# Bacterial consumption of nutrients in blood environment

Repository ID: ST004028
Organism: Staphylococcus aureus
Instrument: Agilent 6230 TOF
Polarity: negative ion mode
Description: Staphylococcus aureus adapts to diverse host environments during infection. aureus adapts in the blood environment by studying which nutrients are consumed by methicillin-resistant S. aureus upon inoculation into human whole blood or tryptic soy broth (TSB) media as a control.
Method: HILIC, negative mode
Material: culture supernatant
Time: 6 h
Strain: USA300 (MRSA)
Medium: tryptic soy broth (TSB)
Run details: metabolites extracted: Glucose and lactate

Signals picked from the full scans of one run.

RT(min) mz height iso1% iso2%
2.68 1105.852 5.5e3 - -
2.68 689.285 5.5e3 - -
2.69 1056.963 2.9e4 - -
2.69 1158.987 1.8e4 39 22
2.69 887.919 1.5e4 - -
2.69 171.010 1.2e4 - -
2.69 588.263 8.9e3 - -
2.69 435.032 7.7e3 - -
2.69 240.994 6.1e3 - -
2.71 229.046 4.7e4 9 32
2.71 669.982 4.6e4 15 -
2.71 159.964 3.0e4 - -
2.71 234.030 1.9e4 - -
2.71 311.167 1.3e4 - -
2.71 130.928 1.1e4 - -
2.71 362.026 1.1e4 - -
2.71 337.053 1.1e4 - -
2.71 498.055 1.1e4 - -
2.71 113.933 7.3e3 - -
2.71 248.037 6.4e3 - -
2.71 198.895 6.2e3 - -
2.73 572.005 4.7e4 16 -
2.73 271.990 3.1e4 - -
2.73 789.941 2.2e4 - -
2.73 612.158 1.9e4 - -
2.73 568.199 1.8e4 - -
2.73 166.968 1.8e4 - -
2.73 523.091 1.4e4 - -
2.73 941.314 8.9e3 - -
2.73 522.094 8.1e3 - -
2.73 529.132 7.6e3 - -
2.73 1007.878 7.4e3 - -
2.73 417.073 7.2e3 - -
2.73 443.111 5.7e3 - -
2.73 273.988 5.5e3 - -
2.74 400.075 4.3e4 21 -
2.74 133.922 2.4e4 - -
2.74 1129.120 9.0e3 - -
2.74 610.142 6.4e3 - -
2.74 323.030 5.5e3 - -
2.76 1053.873 1.6e4 27 -
2.76 691.964 1.5e4 - -
2.76 909.900 9.0e3 - -
2.76 421.111 6.5e3 - -
2.76 173.008 6.2e3 - -
2.78 115.919 4.4e4 - -
2.78 142.927 2.9e4 - -
2.78 813.211 2.3e4 35 -
2.78 911.184 2.1e4 37 -
2.78 625.224 1.4e4 35 -
2.78 593.987 1.2e4 - -
2.78 376.054 1.1e4 - -
2.78 1031.143 1.1e4 48 -
2.78 933.166 8.1e3 43 -
2.78 252.909 8.0e3 - -
2.78 811.924 7.8e3 - -
2.78 1009.159 7.0e3 - -
2.78 456.124 7.0e3 - -
2.78 791.227 6.1e3 - -
2.78 713.948 5.8e3 - -
2.79 424.114 2.5e4 - -
2.79 393.074 2.1e4 - -
2.79 474.030 2.0e4 - -
2.79 1057.898 1.4e4 - -
2.79 411.093 1.3e4 - -
2.79 495.088 1.2e4 - -
2.79 441.098 1.1e4 - -
2.81 211.028 8.1e3 - -
2.81 442.094 6.7e3 - -
2.81 835.191 5.6e3 - -
2.83 370.046 3.6e4 - -
2.83 406.075 3.6e4 - -
2.83 513.195 2.3e4 - -
2.83 395.059 2.2e4 - -
2.83 426.105 2.1e4 30 -
2.83 124.998 1.6e4 - -
2.83 453.996 1.2e4 - -
2.83 514.189 1.1e4 - -
2.83 715.232 1.1e4 49 -
2.83 428.117 1.0e4 - -
2.83 611.177 9.5e3 - -
2.83 486.135 7.3e3 - -
2.83 335.067 6.4e3 - -
2.83 429.108 6.0e3 - -
2.83 514.109 5.8e3 - -
2.83 1151.103 5.6e3 - -
2.84 231.931 2.0e4 - -
2.84 338.075 1.5e4 - -
2.84 455.112 1.5e4 - -
2.84 568.264 1.4e4 - -
2.84 582.281 1.2e4 - -
2.84 138.859 8.7e3 - -
2.84 496.012 8.4e3 - -
2.84 302.096 6.9e3 - -
2.84 184.984 6.1e3 - -
2.84 407.091 6.1e3 - -
2.84 324.082 6.0e3 - -
2.84 111.008 5.7e3 - -
2.86 485.123 1.7e4 - -
2.86 319.088 1.2e4 - -
2.86 417.081 1.0e4 - -
2.86 165.023 9.5e3 - -
2.86 326.135 9.2e3 - -
2.86 356.018 8.9e3 - -
2.86 181.022 8.7e3 - -
2.86 617.250 7.2e3 - -
2.86 526.239 6.9e3 - -
2.86 164.011 6.3e3 - -
2.86 556.153 5.5e3 - -
2.88 385.135 4.2e4 22 -
2.88 434.863 2.5e4 - -
2.88 554.822 2.2e4 - -
2.88 308.090 1.9e4 - -
2.88 554.184 1.7e4 - -
2.88 709.243 1.6e4 48 -
2.88 362.111 1.2e4 - -
2.88 381.116 1.1e4 - -
2.88 471.115 9.6e3 - -
2.88 524.170 9.3e3 - -
2.88 297.078 8.7e3 - -
2.88 314.053 8.5e3 - -
2.88 515.138 8.3e3 - -
2.88 492.184 8.0e3 - -
2.88 280.051 7.4e3 - -
2.88 237.079 7.3e3 - -
2.88 173.009 7.0e3 - -
2.88 494.176 6.7e3 - -
2.88 199.001 5.7e3 - -
2.88 373.065 5.6e3 - -
2.88 556.146 5.5e3 - -
2.89 154.967 1.3e4 - -
2.89 507.259 7.0e3 - -
2.89 1038.000 6.1e3 - -
2.89 539.141 5.6e3 - -
2.91 216.927 2.1e4 - -
2.91 336.886 1.7e4 - -
2.91 312.061 1.4e4 - -
2.91 674.780 1.1e4 - -
2.91 438.168 9.8e3 - -
2.91 252.906 9.3e3 - -
2.91 772.758 9.0e3 - -
2.91 171.064 6.8e3 - -
2.91 169.833 6.3e3 - -
2.91 126.997 5.8e3 - -
2.93 611.266 4.0e4 34 -
2.93 1066.927 2.1e4 - -
2.93 250.059 1.5e4 - -
2.93 576.803 1.2e4 - -
2.93 462.172 9.6e3 - -
2.93 387.133 9.4e3 - -
2.93 493.236 8.6e3 - -
2.93 410.164 7.7e3 - -
2.93 504.151 7.1e3 - -
2.93 410.093 6.7e3 - -
2.93 445.097 6.0e3 - -
2.93 696.763 5.8e3 - -
2.94 1055.889 3.5e4 - -
2.94 246.064 3.3e4 - -
2.94 765.211 2.7e4 35 -
2.94 426.152 1.4e4 - -
2.94 885.169 1.4e4 36 -
2.94 456.845 1.3e4 - -
2.94 350.097 9.8e3 - -
2.94 353.086 9.1e3 - -
2.94 399.009 7.3e3 - -
2.94 448.080 7.2e3 - -
2.94 204.971 6.2e3 - -
2.96 295.015 3.3e4 - -
2.96 234.035 1.8e4 - -
2.96 1005.127 9.1e3 - -
2.96 456.149 8.5e3 - -
2.96 290.088 7.5e3 - -
2.96 464.164 6.2e3 - -
2.98 244.066 2.9e4 - -
2.98 295.061 2.3e4 - -
2.98 787.193 2.1e4 32 -
2.98 689.216 1.4e4 37 -
2.98 371.116 1.3e4 - -
2.98 907.150 9.4e3 - -
2.98 601.142 9.0e3 - -
2.98 232.939 7.7e3 - -
2.98 181.067 7.6e3 - -
2.98 280.997 6.6e3 - -
2.98 573.241 5.9e3 - -
2.98 275.069 5.8e3 - -
2.99 526.124 2.1e4 - -
2.99 496.240 1.0e4 - -
2.99 627.219 6.6e3 - -
2.99 516.145 6.6e3 - -
2.99 223.043 6.3e3 - -
3.01 539.993 2.2e4 - -
3.01 644.284 9.1e3 - -
3.01 809.173 9.0e3 - -
3.01 496.145 6.7e3 - -
3.01 591.233 5.7e3 - -
3.03 200.065 8.9e3 - -
3.03 801.894 8.6e3 - -
3.03 914.306 7.4e3 - -
3.03 418.004 7.1e3 - -
3.04 236.044 2.7e4 - -
3.04 298.044 2.5e4 - -
3.04 441.105 2.0e4 - -
3.04 659.952 1.9e4 - -
3.04 779.913 8.4e3 - -
3.06 1037.989 7.8e3 - -
3.06 512.235 6.8e3 - -
3.06 346.065 6.7e3 - -
3.06 297.147 6.3e3 - -
3.06 352.087 5.5e3 - -
3.08 561.974 2.1e4 18 -
3.08 564.208 1.4e4 - -
3.08 518.200 1.3e4 - -
3.08 164.956 1.3e4 - -
3.08 681.934 1.2e4 - -
3.08 434.143 1.1e4 - -
3.08 689.087 1.1e4 40 -
3.08 417.088 1.1e4 - -
3.08 426.143 1.0e4 - -
3.08 703.916 1.0e4 - -
3.08 580.201 9.7e3 58 -
3.08 457.107 8.5e3 - -
3.08 269.128 7.3e3 - -
3.08 196.942 6.9e3 - -
3.08 397.096 6.7e3 - -
3.08 672.187 6.1e3 - -
3.08 701.206 5.6e3 - -
3.09 482.223 2.9e4 36 -
3.09 329.141 9.8e3 - -
3.09 412.028 9.1e3 - -
3.11 466.228 1.7e4 31 -
3.11 402.000 1.5e4 - -
3.11 583.956 1.4e4 - -
3.11 454.130 6.0e3 - -
3.11 520.194 5.8e3 - -
3.13 81.978 4.3e4 - -
3.13 699.187 4.2e4 30 -
3.13 463.998 2.1e4 - -
3.13 345.045 2.0e4 - -
3.13 154.927 2.0e4 - -
3.13 303.085 1.5e4 - -
3.13 521.956 9.6e3 - -
3.13 502.173 7.6e3 - -
3.13 464.131 7.1e3 - -
3.13 436.142 5.7e3 - -
3.13 499.976 5.5e3 - -
3.14 83.975 1.5e4 - -
3.14 328.186 1.1e4 - -
3.14 567.183 1.0e4 - -
3.14 456.165 9.9e3 - -
3.14 653.317 6.7e3 - -
3.14 588.251 6.5e3 - -
3.14 418.129 5.7e3 - -
3.16 124.954 1.3e4 - -
3.16 275.063 8.4e3 - -
3.16 1067.929 6.4e3 - -
3.16 373.063 5.8e3 - -
3.18 350.099 2.6e4 - -
3.18 386.080 2.5e4 - -
3.18 906.457 8.8e3 56 -
3.18 264.065 8.3e3 - -
3.18 182.028 8.3e3 - -
3.18 828.230 8.0e3 - -
3.18 156.924 7.5e3 - -
3.18 639.302 6.6e3 - -
3.18 641.916 6.3e3 - -
3.19 478.168 2.1e4 36 44
3.19 153.867 1.8e4 - -
3.19 394.845 8.7e3 - -
3.19 328.133 7.7e3 - -
3.21 313.112 1.2e4 - -
3.21 140.931 1.2e4 - -
3.21 155.864 1.2e4 - -
3.21 603.245 9.7e3 - -
3.21 138.888 8.6e3 - -
3.21 397.102 8.5e3 - -
3.21 315.046 7.8e3 - -
3.21 178.025 7.4e3 - -
3.21 94.924 6.9e3 - -
3.23 849.339 1.6e4 50 -
3.23 505.182 1.4e4 - -
3.23 301.139 1.3e4 - -
3.23 333.095 9.3e3 - -
3.23 512.108 8.9e3 - -
3.23 274.885 7.3e3 - -
3.23 488.178 7.0e3 - -
3.23 218.037 6.0e3 - -
3.23 909.467 5.9e3 - -
3.23 84.976 5.8e3 - -
3.24 327.129 3.7e4 - -
3.24 179.054 2.6e4 - -
3.24 287.122 1.8e4 - -
3.24 391.125 1.5e4 - -
3.24 229.044 1.4e4 - -
3.24 1060.567 1.3e4 - -
3.24 448.160 1.2e4 - -
3.24 458.163 1.1e4 - -
3.24 456.173 1.1e4 - -
3.24 256.060 1.1e4 - -
3.24 567.198 9.2e3 - -
3.24 273.054 8.5e3 - -
3.24 472.169 8.4e3 - -
3.24 315.118 8.1e3 - -
3.24 235.041 7.6e3 - -
3.24 232.941 7.1e3 - -
3.24 398.159 6.7e3 - -
3.24 285.042 6.7e3 - -
3.24 376.122 6.2e3 - -
3.24 375.162 6.0e3 - -
3.24 231.050 5.8e3 - -
3.26 751.362 3.6e4 44 16
3.26 390.127 2.0e4 - -
3.26 329.133 1.3e4 - -
3.26 469.201 1.1e4 - -
3.26 263.077 1.1e4 - -
3.28 226.038 3.9e4 - -
3.28 389.122 3.4e4 - -
3.28 393.117 3.3e4 - -
3.28 242.051 2.1e4 - -
3.28 395.109 2.0e4 - -
3.28 225.059 1.5e4 - -
3.28 349.163 1.4e4 - -
3.28 510.172 8.2e3 - -
3.28 513.216 7.8e3 - -
3.28 300.035 7.7e3 - -
3.28 392.163 7.0e3 - -
3.28 871.319 6.3e3 - -
3.28 432.021 6.0e3 - -
3.28 521.200 5.6e3 - -
3.28 506.178 5.5e3 - -
3.29 364.185 3.9e4 - -
3.29 351.088 3.5e4 - -
3.29 234.988 2.5e4 - -
3.29 409.114 2.4e4 - -
3.29 341.108 2.2e4 - -
3.29 358.178 2.0e4 - -
3.29 420.159 2.0e4 - -
3.29 195.049 1.9e4 - -
3.29 373.133 1.6e4 - -
3.29 512.199 1.5e4 - -
3.29 273.106 1.5e4 - -
3.29 260.085 1.3e4 - -
3.29 329.126 1.3e4 - -
3.29 273.137 1.2e4 - -
3.29 92.927 1.1e4 - -
3.29 584.162 1.1e4 - -
3.29 331.143 9.4e3 - -
3.29 450.150 8.6e3 - -
3.29 416.138 8.4e3 - -
3.29 471.276 8.3e3 - -
3.29 410.156 8.2e3 - -
3.29 488.190 7.9e3 - -
3.29 559.124 7.8e3 - -
3.29 352.098 7.5e3 - -
3.29 392.156 6.7e3 - -
3.29 354.125 6.7e3 - -
3.29 444.165 6.5e3 - -
3.29 969.296 6.4e3 - -
3.29 324.104 6.4e3 - -
3.29 652.306 6.3e3 - -
3.29 452.170 6.2e3 - -
3.29 285.142 6.2e3 - -
3.31 137.891 2.5e4 - -
3.31 312.060 2.3e4 - -
3.31 277.074 1.5e4 - -
3.31 335.079 1.4e4 - -
3.31 247.053 9.6e3 - -
3.31 584.168 9.6e3 - -
3.31 421.157 8.9e3 - -
3.31 489.268 8.6e3 - -
3.31 1061.571 7.9e3 47 -
3.31 543.226 7.8e3 - -
3.31 196.033 5.9e3 - -
3.31 384.146 5.9e3 - -
3.31 342.101 5.9e3 - -
3.33 289.071 2.1e4 - -
3.33 442.160 1.5e4 - -
3.33 291.085 1.1e4 - -
3.33 353.132 9.2e3 - -
3.33 394.167 7.7e3 - -
3.33 427.096 6.9e3 - -
3.33 299.099 6.2e3 - -
3.33 443.170 6.1e3 - -
3.33 208.935 5.9e3 - -
3.33 484.135 5.7e3 - -
3.34 320.084 4.7e4 18 -
3.34 369.139 1.8e4 - -
3.34 394.067 1.4e4 - -
3.34 355.071 1.3e4 - -
3.34 367.091 1.1e4 - -
3.34 422.161 9.6e3 - -
3.34 326.075 9.6e3 - -
3.34 360.123 9.2e3 - -
3.34 519.198 9.1e3 - -
3.34 603.238 9.0e3 - -
3.34 331.146 8.9e3 - -
3.34 495.183 8.4e3 - -
3.34 328.074 7.4e3 - -
3.34 220.053 7.0e3 - -
3.34 599.234 6.8e3 - -
3.34 428.162 6.2e3 - -
